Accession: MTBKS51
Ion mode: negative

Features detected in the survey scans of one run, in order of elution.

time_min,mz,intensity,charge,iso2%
0.05,183.016,1.6e1,-,-
0.06,146.939,1.6e1,-,-
0.08,158.896,3.0e0,-,-
0.08,103.921,9.1e0,-,-
0.10,162.896,8.1e0,-,-
0.11,270.868,4.1e0,-,-
0.11,229.021,3.0e0,-,-
0.12,105.936,5.1e0,-,-
0.12,335.814,3.0e0,-,-
0.14,173.871,1.8e1,-,-
0.14,307.855,6.1e0,-,-
0.15,180.969,4.1e0,-,-
0.16,134.988,1.6e1,-,-
0.17,183.011,1.7e1,-,-
0.19,136.865,4.1e0,-,-
0.19,206.980,1.9e1,-,-
0.19,217.862,1.3e1,-,-
0.20,352.855,9.1e0,-,-
0.20,182.957,3.0e0,-,-
0.22,115.923,6.6e0,-,-
0.22,150.915,6.1e0,-,-
0.22,187.844,2.0e0,-,-
0.23,101.937,4.1e0,-,-
0.23,158.902,4.1e0,-,-
0.24,146.939,2.0e1,-,-
0.24,145.931,1.2e1,-,-
0.25,103.923,1.2e1,-,-
0.25,100.952,3.0e0,-,-
0.27,134.992,1.2e1,-,-
0.28,115.917,7.1e0,-,-
0.29,217.857,7.1e0,-,-
0.29,136.908,5.6e0,-,-
0.30,183.013,1.2e1,-,-
0.30,210.957,5.1e0,-,-
0.30,174.874,6.1e0,-,-
0.30,278.845,3.0e0,-,-
0.31,262.860,1.4e1,-,-
0.31,134.868,6.1e0,-,-
0.33,114.955,2.0e0,-,-
0.35,116.928,2.2e1,-,-
0.35,190.929,1.9e1,-,-
0.36,145.933,9.1e0,-,-
0.36,128.926,4.1e0,-,-
0.38,101.923,2.0e0,-,-
0.39,174.876,7.9e0,-,-
0.39,128.897,2.0e0,-,-
0.40,379.776,5.1e0,-,-
0.41,118.996,8.1e0,-,-
0.41,469.784,7.1e0,-,-
0.41,182.895,5.7e0,-,-
0.41,180.976,3.0e0,-,-
0.42,206.975,2.2e1,-,-
0.42,105.938,5.1e0,-,-
0.42,129.879,4.1e0,-,-
0.43,156.897,7.1e0,-,-
0.43,161.892,6.1e0,-,-
0.45,173.870,1.7e1,-,-
0.45,101.946,5.1e0,-,-
0.45,294.829,4.1e0,-,-
0.47,178.977,1.1e1,-,-
0.47,217.859,9.1e0,-,-
0.47,117.928,4.1e0,-,-
0.48,270.868,4.1e0,-,-
0.48,128.929,3.0e0,-,-
0.49,183.016,2.3e1,-,-
0.49,294.829,4.1e0,-,-
0.50,102.949,3.1e1,-,-
0.51,150.926,4.1e0,-,-
0.51,164.899,2.0e0,-,-
0.52,146.934,1.5e1,-,-
0.52,134.987,1.3e1,-,-
0.52,118.993,9.1e0,-,-
0.52,103.923,6.3e0,-,-
0.53,263.869,9.1e0,-,-
0.53,142.890,3.0e0,-,-
0.54,137.011,4.1e1,-,-
0.54,206.978,2.0e1,-,-
0.55,262.866,5.1e0,-,-
0.57,178.841,4.1e0,-,-
0.58,178.974,1.2e1,-,-
0.58,218.866,5.1e0,-,-
0.59,116.928,2.0e1,-,-
0.60,112.985,4.1e0,-,-
0.60,570.726,3.0e0,-,-
0.61,115.919,3.0e0,-,-
0.63,156.894,6.1e0,-,-
0.65,146.936,1.6e1,-,-
0.65,183.014,1.6e1,-,-
0.65,190.873,6.5e0,-,-
0.66,162.982,2.0e1,-,-
0.66,103.920,1.3e1,-,-
0.66,140.899,3.4e0,-,-
0.67,206.974,3.4e1,-,-
0.68,102.952,3.0e1,-,-
0.71,490.891,2.1e1,-,-
0.72,1378.671,4.1e1,-,-
0.72,1253.703,3.8e1,-,-
0.72,895.771,3.4e1,-,-
0.72,973.814,3.3e1,-,-
0.72,1284.671,2.9e1,-,-
0.72,1608.639,2.9e1,-,-
0.72,1462.684,2.7e1,-,-
0.72,308.906,2.7e1,-,-
0.72,802.771,2.4e1,-,-
0.72,443.893,2.0e1,-,-
0.73,1477.667,3.7e1,-,-
0.73,880.788,3.5e1,-,-
0.73,1362.690,3.3e1,-,-
0.73,1232.738,3.1e1,-,-
0.73,1168.685,3.0e1,-,-
0.73,1508.661,2.4e1,-,-
0.73,1430.652,2.0e1,-,-
0.73,1293.692,1.9e1,-,-
0.74,1010.751,3.8e1,-,-
0.75,175.963,3.7e1,-,-
0.87,102.056,3.4e1,-,-
0.89,154.000,3.1e1,-,-
0.90,357.104,3.3e1,-,-
0.91,203.066,7.5e0,-,-
0.91,360.721,3.2e1,-,-
0.93,149.914,2.2e1,-,-
0.94,103.920,1.9e1,-,-
0.95,549.041,3.7e1,-,-
0.95,921.115,3.2e1,-,-
0.95,207.054,2.6e1,-,-
0.96,145.062,3.8e1,-,-
0.96,645.180,3.8e1,-,-
0.96,653.070,3.4e1,-,-
0.96,837.111,3.0e1,-,-
0.96,299.034,3.6e1,-,-
1.01,700.966,2.6e1,-,-
1.01,195.812,2.0e1,-,-
1.01,529.042,1.0e1,-,-
1.01,116.007,7.6e0,-,-
1.01,590.960,7.1e0,-,-
1.02,197.913,3.1e1,-,-
1.02,128.033,1.7e1,-,-
1.03,323.027,3.3e1,-,-
1.03,116.928,2.1e1,-,-
1.04,568.045,2.4e1,-,-
1.04,186.861,1.3e1,-,-
1.04,397.896,8.1e0,-,-
1.05,617.954,3.2e1,-,-
1.05,173.011,2.0e1,-,-
1.05,737.064,1.5e1,-,-
1.06,167.881,1.1e1,-,-
1.07,145.019,9.9e0,-,-
1.07,261.077,3.4e1,-,-
1.07,619.975,1.2e1,-,-
1.08,101.025,1.5e1,-,-
1.09,137.009,4.1e1,-,-
1.09,417.945,1.3e1,-,-
1.10,152.899,1.9e1,-,-
1.10,134.866,1.6e1,-,-
1.10,322.849,1.0e1,-,-
1.10,435.948,1.0e1,-,-
1.11,131.081,5.5e0,-,-
1.12,504.160,1.8e1,-,-
1.12,295.876,6.4e0,-,-
1.12,173.009,1.9e1,-,-
1.12,314.990,1.5e1,-,-
1.12,119.040,5.1e0,-,-
1.14,127.049,1.8e1,-,-
1.15,111.010,1.0e1,-,-
1.16,261.072,2.9e1,-,-
1.16,112.985,1.6e1,-,-
1.16,103.917,6.1e0,-,-
1.16,124.984,5.1e0,-,-
1.18,112.989,1.9e1,-,-
1.18,493.018,6.1e0,-,-
1.18,535.852,5.1e0,-,-
1.18,146.944,8.1e0,-,-
1.18,102.948,7.1e0,-,-
1.18,239.902,5.1e0,-,-
1.19,566.048,3.4e1,-,-
1.19,342.107,1.0e1,-,-
1.20,172.956,5.1e0,-,-
1.21,644.176,2.7e1,-,-
1.22,173.011,2.5e1,-,-
1.22,618.962,1.8e1,-,-
1.22,114.948,4.1e0,-,-
1.22,530.972,3.0e0,-,-
1.23,452.037,2.7e1,-,-
1.23,179.054,1.1e1,-,-
1.23,116.925,1.7e1,-,-
1.23,156.890,7.1e0,-,-
1.23,405.967,5.1e0,-,-
1.25,254.081,1.4e1,-,-
1.27,281.912,4.1e0,-,-
1.28,360.999,1.1e1,-,-
1.29,177.033,7.1e0,-,-
1.29,504.148,7.1e0,-,-
1.30,503.159,3.7e1,-,-
1.30,606.067,1.2e1,-,-
1.30,510.895,5.1e0,-,-
1.31,645.185,1.7e1,-,-
1.31,540.045,1.6e1,-,-
1.31,603.016,1.6e1,-,-
1.31,618.979,1.0e1,-,-
1.31,146.938,9.1e0,-,-
